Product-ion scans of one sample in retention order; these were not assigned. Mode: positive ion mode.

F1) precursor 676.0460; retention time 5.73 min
above 50% of base peak: 133.082 | 10-50%: 177.106 102.064 155.094 124.077 | below 10%: 221.131 145.081 146.088 134.084 175.091 144.072 101.057 131.067 178.110 657.346 117.087 613.321 113.056 199.120 569.296 525.268 166.085 219.115 265.155 111.068 115.073 481.244 188.096 437.222 658.347 283.165

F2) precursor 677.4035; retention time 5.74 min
above 50% of base peak: 133.085 | 10-50%: 177.110 102.067 124.080 145.084 155.097 146.092 | below 10%: 221.136 175.095 131.070 134.088 166.087 101.059 144.075 178.115 189.110 199.123 117.089 613.335 525.284 89.059 481.258 111.072 168.106 99.043 657.363 569.313 265.161 239.146 127.075 159.099 161.098 283.174 309.187 625.337 371.224

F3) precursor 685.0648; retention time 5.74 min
above 50% of base peak: 133.085 177.111 | 10-50%: 144.075 221.136 683.043 166.089 102.067 682.706 155.096 569.314 131.068 657.358 124.079 525.284 | below 10%: 613.339 145.084 178.114 683.374 188.104 669.359 481.257 437.232 146.092 199.127 393.210 265.164 658.373 134.089 570.315 581.308 101.060 283.175 175.094 327.200 614.344 407.175

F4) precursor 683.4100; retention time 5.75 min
above 50% of base peak: 133.085 177.111 | 10-50%: 144.075 166.087 657.367 221.137 613.340 145.084 102.066 569.313 124.079 | below 10%: 178.115 199.127 525.281 188.101 134.089 146.091 481.259 658.365 309.192 175.092 669.368 537.280 437.233 393.203 614.341 111.070 625.329 567.291 155.096 113.058 101.058 131.069 117.089 254.146 283.169

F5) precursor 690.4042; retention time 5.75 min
above 50% of base peak: 133.085 177.111 | 10-50%: 102.067 221.136 155.098 124.080 145.085 | below 10%: 146.093 175.095 134.088 144.076 613.333 178.114 101.059 117.090 657.360 166.089 569.309 168.106 525.284 189.112 481.261 113.061 111.071 157.084 199.124 115.075 131.069 309.195 265.160 437.239 159.101 210.113 195.120 142.088 526.292

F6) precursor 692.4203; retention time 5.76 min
above 50% of base peak: 133.087 177.113 | 10-50%: 102.068 155.100 124.081 145.087 146.093 144.078 | below 10%: 175.096 221.139 131.070 134.089 113.060 657.369 178.115 199.126 166.090 613.348 569.320 101.060 111.074 265.166 525.293 215.125 481.268 117.092 122.066 188.102 115.077 165.056 493.271 267.181 168.106 89.059 673.363 581.317

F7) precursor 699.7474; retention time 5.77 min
above 50% of base peak: 133.087 177.114 | 10-50%: 697.726 144.077 166.090 657.367 102.068 613.346 221.139 124.082 146.093 454.200 437.172 | below 10%: 569.314 265.162 188.103 134.091 155.099 698.059 101.060 145.084 481.266 578.273 393.207 525.296 495.244 216.122 128.105 431.791 117.093 175.098 697.397 277.094 353.211 625.343 669.371

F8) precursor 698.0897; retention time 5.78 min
above 50% of base peak: 133.086 | 10-50%: 177.113 144.077 166.091 155.100 657.366 102.067 221.139 613.346 188.104 | below 10%: 216.125 145.087 124.081 525.288 495.244 100.112 134.091 156.104 384.256 131.069 569.321 625.340 481.261 431.791 578.282 454.200 175.097 235.087 371.216 168.110 375.246 343.172 437.248 146.091 117.092 581.317

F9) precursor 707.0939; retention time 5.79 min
above 50% of base peak: 133.086 177.112 | 10-50%: 102.068 124.080 155.099 175.096 134.090 145.086 146.093 | below 10%: 221.138 131.071 166.090 178.116 180.101 111.072 701.392 101.061 144.076 525.286 117.092 139.084 142.087 613.346 657.365 168.104 188.104 309.191 219.124 343.163 303.171 702.404 337.676 570.315 481.270 113.061 658.366

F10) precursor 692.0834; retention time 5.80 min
above 50% of base peak: 133.086 177.112 | 10-50%: 101.059 124.082 102.067 155.098 145.086 175.098 146.092 113.060 131.070 136.076 | below 10%: 182.082 569.312 327.207 613.337 166.091 129.100 165.055 125.087 525.276 144.078 253.120 426.236 171.153 228.179 222.146 199.123 176.100 189.109 393.204 174.095 221.139 449.238 149.059 560.273

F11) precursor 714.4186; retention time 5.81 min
above 50% of base peak: 133.086 177.113 | 10-50%: 144.077 712.394 613.345 166.089 162.057 221.140 188.105 657.377 701.396 155.100 124.080 129.103 712.723 134.087 131.070 189.111 175.099 481.257 102.068 334.092 145.087 243.124 712.061 146.095 101.060 | below 10%: 360.158 156.105 178.116 669.367 393.211 537.285 375.201 168.099 569.309

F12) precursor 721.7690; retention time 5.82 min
above 50% of base peak: 133.086 177.112 | 10-50%: 102.067 145.086 146.091 155.101 124.082 | below 10%: 221.139 120.080 117.093 175.097 188.101 180.104 569.319 657.378 131.069 701.398 144.077 303.179 134.088 239.147 481.269 166.088 159.095 283.178 215.127 613.343 702.405 101.061 497.254 537.303 293.113 303.170 189.111 243.140 181.108

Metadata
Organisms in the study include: Homo sapiens, Rattus norvegicus
MS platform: maXis
Preparation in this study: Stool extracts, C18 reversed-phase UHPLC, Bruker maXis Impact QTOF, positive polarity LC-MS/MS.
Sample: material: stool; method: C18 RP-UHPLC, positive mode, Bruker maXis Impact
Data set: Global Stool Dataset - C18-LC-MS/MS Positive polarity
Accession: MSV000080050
